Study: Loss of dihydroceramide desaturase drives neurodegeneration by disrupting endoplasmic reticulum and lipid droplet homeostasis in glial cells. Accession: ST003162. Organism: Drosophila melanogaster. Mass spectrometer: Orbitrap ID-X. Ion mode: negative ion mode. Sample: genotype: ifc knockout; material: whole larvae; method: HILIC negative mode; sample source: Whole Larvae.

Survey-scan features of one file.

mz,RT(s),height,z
94.981,10,1.0e6,-
93.010,10,2.9e5,-
116.929,10,2.3e5,-
94.981,12,9.3e5,1
135.945,14,2.6e5,-
93.010,18,2.7e5,-
93.010,20,2.9e5,-
135.945,20,2.5e5,-
94.981,24,7.6e5,1
93.010,28,3.0e5,-
94.981,31,7.9e5,-
94.981,34,8.0e5,1
93.010,34,3.1e5,-
93.010,35,2.9e5,-
93.010,39,2.9e5,-
94.981,42,8.3e5,-
93.010,42,3.3e5,-
94.981,43,9.7e5,-
135.945,44,2.1e5,-
93.009,44,3.8e5,1
94.981,45,9.7e5,-
298.943,45,2.0e5,-
94.981,46,1.0e6,-
135.945,46,2.2e5,-
435.234,47,1.9e5,2
298.943,48,9.8e5,1
202.079,48,4.2e5,-
325.184,48,3.3e5,1
311.169,48,2.8e5,1
265.148,48,2.8e5,1
339.199,48,2.5e5,1
745.503,48,2.1e5,1
786.531,48,5.9e5,1
758.498,48,2.1e5,-
293.176,50,4.9e5,1
833.521,51,7.8e5,1
805.490,51,6.1e5,1
859.536,51,5.6e5,1
831.505,51,4.7e5,1
807.504,51,3.5e5,1
857.521,51,2.4e5,1
173.490,51,2.2e5,-
779.474,51,2.0e5,1
227.202,51,7.7e7,1
225.186,51,4.0e7,1
255.233,51,2.3e7,1
253.218,51,1.9e7,1
281.249,51,1.4e7,1
362.244,51,9.5e6,1
283.264,51,5.4e6,1
279.233,51,5.0e6,1
157.123,51,1.2e6,-
382.259,51,9.8e5,1
241.217,51,6.0e5,1
805.488,51,6.0e5,1
277.217,51,4.3e5,-
311.295,51,3.5e5,1
239.202,51,3.0e5,-
758.500,51,2.7e5,1
784.515,51,2.5e5,-
269.249,51,2.5e5,-
204.642,51,2.5e5,-
384.275,51,2.4e5,1
202.057,51,2.2e5,-
213.186,51,7.2e6,1
200.174,51,2.5e6,1
169.603,51,1.1e6,2
191.634,51,3.7e5,2
223.171,51,2.0e5,-
190.627,52,1.0e6,2
202.071,52,9.1e5,-
173.488,52,3.8e5,-
199.171,52,2.1e7,1
342.228,52,2.0e7,1
170.611,52,8.6e6,2
340.212,52,7.9e6,1
356.244,52,6.2e6,-
177.619,52,4.7e6,2
163.603,52,1.2e6,2
197.155,52,1.0e6,1
209.191,52,9.3e5,1
202.084,52,6.4e5,-
202.070,52,4.8e5,-
329.216,52,4.4e5,-
339.204,52,3.5e5,-
241.181,52,3.3e5,-
185.155,52,3.2e5,-
128.035,52,2.9e5,-
202.065,52,2.4e5,-
211.170,52,2.3e5,-
202.058,52,2.2e5,-
334.213,52,2.2e5,-
201.071,52,2.0e5,-
178.051,52,1.9e5,-
176.611,53,7.4e6,2
171.139,53,1.3e6,1
202.089,53,2.4e5,-
202.067,53,2.2e5,-
157.123,53,7.2e6,1
202.086,53,5.1e5,-
207.175,53,4.9e5,-
202.087,53,4.7e5,-
227.210,53,2.6e5,-
354.228,54,1.3e7,1
328.213,54,2.7e6,-
357.247,54,9.9e5,1
200.057,54,4.0e5,-
163.076,54,2.2e5,-
314.197,54,1.0e7,1
353.220,54,4.4e5,-
156.595,54,2.7e6,2
143.108,55,1.3e6,-
129.056,55,2.4e6,1
129.092,55,3.1e5,-
135.945,55,1.9e5,-
595.290,56,3.9e5,1
326.197,56,2.5e5,1
597.306,56,5.9e5,1
593.274,56,3.7e5,1
522.284,56,2.3e5,-
131.071,57,4.3e5,-
569.274,57,3.5e5,1
187.098,57,9.1e5,1
115.076,57,6.3e5,-
714.509,57,3.8e5,-
93.009,57,2.1e5,-
214.109,58,1.9e5,1
712.492,58,2.5e5,1
115.040,59,7.6e5,1
714.510,60,5.2e5,1
712.494,60,3.2e5,1
228.205,60,8.9e5,-
686.478,60,4.4e5,1
688.491,60,2.6e5,1
128.035,61,1.9e5,-
93.009,61,1.9e5,-
688.494,61,2.3e5,1
283.264,62,7.5e6,1
205.160,62,8.8e5,-
417.322,62,6.1e5,1
223.029,63,4.1e5,1
117.056,63,2.4e5,1
101.061,63,2.0e5,-
121.029,63,1.9e6,-
239.060,63,4.0e5,1
129.056,63,2.9e5,-
121.030,64,3.0e6,1
165.041,65,3.9e5,1
818.557,66,3.4e5,1
790.526,66,3.2e5,1
792.541,66,2.0e5,1
121.030,67,4.0e6,1
144.046,67,3.4e6,1
165.041,67,4.6e5,1
188.035,67,2.5e6,1
144.046,67,3.0e6,1
151.040,68,7.9e6,-
83.025,68,2.1e5,1
121.030,70,8.8e5,1
478.294,70,7.7e5,1
87.045,70,2.1e5,1
256.037,70,2.2e5,2
476.279,70,2.2e5,1
151.040,71,9.1e6,1
94.981,71,8.6e5,-
452.278,72,1.8e6,1
144.012,72,7.7e5,1
100.023,72,5.6e5,1
103.040,72,2.6e5,1
94.981,72,9.1e5,-
450.263,72,6.6e5,1
144.046,72,6.3e5,-
93.009,72,3.4e5,-
227.140,72,3.3e5,1
87.009,73,3.7e6,1
122.025,73,2.1e6,1
89.024,73,6.3e5,-
253.217,73,3.2e5,1
424.247,73,3.1e5,1
167.035,73,2.4e5,1
87.009,73,4.9e6,1
178.087,73,4.9e5,1
218.103,74,6.2e6,1
87.009,74,5.2e6,1
73.029,74,1.3e6,1
132.012,74,4.7e5,-
133.051,74,3.3e5,1
393.059,74,3.3e5,1
208.098,74,2.2e5,1
277.123,74,2.1e5,1
199.098,74,2.0e5,1
88.040,74,1.9e5,1
194.082,74,3.8e6,1
90.028,74,8.8e5,1
75.009,74,3.2e5,-
89.024,75,2.5e7,1
187.042,75,1.3e6,1
186.046,75,3.1e5,-
89.024,75,1.7e7,1
194.082,75,3.3e6,-
128.035,75,9.9e5,1
89.024,77,4.9e6,-
89.024,82,2.2e6,-
94.981,83,6.7e5,-
75.009,83,6.3e5,1
89.025,84,1.7e6,-
87.009,84,2.6e5,-
89.024,87,1.7e6,-
94.981,87,7.3e5,-
87.009,87,3.2e5,-
93.009,87,3.1e5,-
75.009,88,6.1e5,-
94.981,88,6.8e5,-
87.009,91,5.6e5,-
87.009,92,6.8e5,-
93.010,92,3.8e5,-
89.024,93,1.6e6,1
94.981,93,7.3e5,-
194.082,94,2.5e6,-
87.009,94,9.8e5,-
194.082,96,3.2e6,-
89.024,96,1.7e6,-
87.009,96,1.1e6,1
144.045,96,3.3e5,1
93.009,96,5.4e5,-
188.035,97,2.4e5,1
116.929,97,2.7e5,-
135.945,98,4.4e5,-
89.024,98,2.4e6,-
89.025,99,2.2e6,-
194.082,99,4.2e6,1
194.082,101,5.0e6,1
122.025,101,2.3e5,1
89.024,102,4.4e6,-
89.024,103,4.7e6,-
478.295,104,5.0e5,1
135.945,104,5.8e5,-
116.929,104,5.4e5,-
136.943,104,2.9e5,-
83.025,104,2.9e5,-
452.279,105,1.2e6,1
93.009,105,6.9e5,1
450.263,105,4.5e5,1
227.140,105,4.4e5,1
73.030,105,4.1e5,1
202.079,105,3.4e5,-
453.282,105,2.5e5,1
137.941,105,2.2e5,-
194.082,105,4.7e7,1
89.024,105,2.8e7,1
389.172,105,8.4e5,1
192.067,105,4.6e5,1
129.019,105,3.4e5,-
191.083,105,3.2e5,1
230.059,105,2.4e5,1
123.045,105,2.4e5,1
114.936,105,2.3e5,-
647.370,105,2.3e5,1
132.012,106,7.8e5,-
355.097,106,2.9e5,1
189.004,106,2.4e5,-
107.050,106,2.3e5,-
166.018,106,2.2e5,-
284.114,106,2.2e5,1
89.024,106,6.7e7,1
179.035,106,1.5e6,1
151.040,106,4.7e5,1
424.248,106,1.9e5,-
90.028,106,2.4e6,1
103.040,107,2.1e5,-
89.024,107,6.0e7,1
187.042,107,2.0e6,1
218.103,108,4.2e6,1
186.046,108,4.5e5,1
88.041,108,3.3e5,1
181.051,108,1.1e6,1
89.024,109,2.2e7,-
318.109,109,2.1e5,1
89.024,110,1.4e7,-
94.981,110,9.0e5,-
94.981,111,8.7e5,-
128.035,111,7.1e5,-
94.981,112,1.0e6,-
93.009,112,3.1e5,-
393.059,112,6.9e5,1
155.010,112,2.2e5,1
89.024,113,4.1e6,-
135.945,113,2.0e5,-
89.024,114,2.9e6,-
194.046,115,5.6e5,-
128.035,117,2.0e6,1
94.981,117,9.3e5,-
89.024,119,2.1e6,-
194.046,119,7.5e5,1
93.010,119,3.0e5,-
94.981,120,8.8e5,-
204.030,121,3.2e5,1
128.035,121,1.7e6,-
93.009,122,3.1e5,-
89.024,122,1.7e6,1
137.024,123,4.1e5,-
111.020,123,3.1e5,-
89.024,124,1.6e6,-
93.035,124,2.9e5,-
94.981,126,8.9e5,-
128.035,126,1.5e6,-
137.024,126,7.7e5,-
137.024,129,8.9e5,1
93.035,129,4.1e5,1
93.035,131,4.3e5,-
89.025,131,1.1e6,-
94.981,131,8.9e5,-
89.024,132,1.1e6,-
93.009,133,3.3e5,-
89.024,134,1.1e6,-
94.981,134,9.3e5,-
224.057,134,3.4e5,1
349.140,134,2.1e5,1
128.035,136,7.1e5,-
93.010,138,3.1e5,-
93.009,140,3.2e5,-
128.035,141,4.1e5,-
93.009,141,3.2e5,-
94.981,142,9.2e5,-
93.010,144,3.0e5,-
94.981,145,9.0e5,-
255.089,146,2.4e5,1
135.945,148,3.2e5,-
94.981,149,8.7e5,-
89.024,149,6.8e5,-
128.035,149,2.4e5,-
134.047,152,3.0e5,-
94.981,154,7.9e5,-
93.010,155,3.4e5,-
356.134,157,3.9e5,1
392.111,160,2.1e5,1
134.895,162,3.9e5,-
281.036,163,7.2e5,-
89.025,163,3.8e5,-
93.010,163,3.2e5,-
135.945,163,2.7e5,-
111.020,164,6.5e5,-
94.981,165,7.4e5,-
134.895,165,4.2e5,-
111.020,166,8.7e5,1
279.039,167,4.7e6,-
243.062,167,2.4e6,1
281.036,167,1.6e6,1
94.981,167,7.8e5,-
202.079,167,3.3e5,-
111.020,168,8.9e5,-
280.042,169,4.4e5,-
135.945,169,2.8e5,-
94.981,169,6.8e5,-
93.009,169,4.0e5,-
128.035,171,2.6e5,-
94.981,172,6.5e5,-
93.010,172,3.9e5,-
89.024,172,3.5e5,-
94.981,174,6.3e5,-
94.981,176,4.7e5,-
134.895,176,2.4e5,-
128.035,176,2.1e5,-
135.031,177,4.0e5,1
135.945,177,1.9e5,-
94.981,188,4.4e5,-
93.009,190,3.4e5,-
93.009,192,3.6e5,-
128.035,194,2.1e5,-
151.026,195,5.1e5,-
93.009,195,3.6e5,-
94.981,199,4.3e5,-
151.026,200,9.0e5,-
93.010,201,3.5e5,-
164.072,204,2.0e6,1
226.997,204,4.7e5,-
93.010,205,3.2e5,-
94.981,206,3.6e5,-
165.075,206,1.9e5,1
94.981,207,3.7e5,-
93.009,209,3.3e5,-
94.981,210,3.8e5,-
128.035,210,2.2e5,-
226.997,213,5.1e5,-
151.026,214,3.4e5,-
94.981,216,3.4e5,-
226.997,217,6.3e5,-
93.010,219,3.2e5,-
130.087,220,4.4e5,-
93.009,220,3.5e5,-
128.035,220,2.6e5,-
228.994,220,2.4e5,-
202.079,220,2.1e5,-
96.970,220,2.3e5,-
226.997,221,7.6e5,-
135.030,221,3.9e5,1
94.981,222,4.3e5,-
179.056,222,1.6e6,1
93.009,223,3.5e5,-
303.050,224,3.3e5,1
